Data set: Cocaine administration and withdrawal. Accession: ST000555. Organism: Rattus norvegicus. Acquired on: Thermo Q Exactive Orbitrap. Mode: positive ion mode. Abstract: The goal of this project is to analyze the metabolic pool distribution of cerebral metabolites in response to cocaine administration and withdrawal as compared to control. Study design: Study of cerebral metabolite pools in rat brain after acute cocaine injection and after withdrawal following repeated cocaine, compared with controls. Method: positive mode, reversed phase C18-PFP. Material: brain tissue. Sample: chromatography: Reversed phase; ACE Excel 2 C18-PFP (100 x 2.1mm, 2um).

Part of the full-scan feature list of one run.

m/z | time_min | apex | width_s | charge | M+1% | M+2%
209.2 | 2.86 | 3.3e4 | 12 | - | - | -
752.1 | 2.87 | 9.6e4 | 2 | - | - | -
751.3 | 2.87 | 8.7e4 | 1 | - | - | -
774.8 | 2.87 | 7.0e4 | 1 | - | - | -
771.2 | 2.87 | 5.8e4 | 1 | - | - | -
484.9 | 2.87 | 5.8e4 | 3 | - | - | -
276.2 | 2.87 | 5.7e4 | 2 | - | - | -
709.7 | 2.87 | 5.5e4 | 4 | - | - | -
769.7 | 2.87 | 5.1e4 | 6 | - | - | -
396.4 | 2.87 | 4.5e4 | 2 | - | - | -
770.4 | 2.87 | 4.2e4 | 3 | - | - | -
839.9 | 2.87 | 3.9e4 | 6 | - | - | -
809.8 | 2.87 | 3.7e4 | 5 | - | - | -
635.6 | 2.88 | 1.4e5 | 4 | 1 | 40 | -
508.0 | 2.88 | 1.2e5 | 4 | - | - | -
399.2 | 2.88 | 1.1e5 | 2 | 1 | 20 | -
594.9 | 2.88 | 1.1e5 | 4 | - | - | -
753.7 | 2.88 | 8.4e4 | 2 | - | - | -
797.6 | 2.88 | 4.6e4 | 5 | - | - | -
475.9 | 2.88 | 4.6e4 | 2 | - | - | -
650.8 | 2.88 | 4.6e4 | 3 | - | - | -
842.5 | 2.88 | 3.8e4 | 4 | - | - | -
784.5 | 2.88 | 3.6e4 | 6 | - | - | -
658.3 | 2.88 | 1.3e5 | 3 | - | - | -
574.0 | 2.88 | 1.3e5 | 2 | - | - | -
890.7 | 2.88 | 1.1e5 | 3 | 1 | 48 | -
888.3 | 2.88 | 1.0e5 | 3 | - | - | -
651.6 | 2.88 | 9.0e4 | 3 | - | - | -
830.3 | 2.88 | 8.7e4 | 3 | - | - | -
829.4 | 2.88 | 6.9e4 | 2 | - | - | -
936.5 | 2.88 | 4.5e4 | 7 | - | - | -
745.8 | 2.88 | 4.5e4 | 7 | - | - | -
735.6 | 2.88 | 4.5e4 | 2 | - | - | -
847.6 | 2.88 | 3.9e4 | 2 | - | - | -
437.8 | 2.88 | 3.8e4 | 2 | - | - | -
305.2 | 2.88 | 3.6e4 | 3 | - | - | -
659.0 | 2.89 | 8.6e4 | 2 | - | - | -
606.0 | 2.89 | 8.2e4 | 3 | - | - | -
837.8 | 2.89 | 7.6e4 | 3 | - | - | -
637.6 | 2.89 | 5.9e4 | 5 | - | - | -
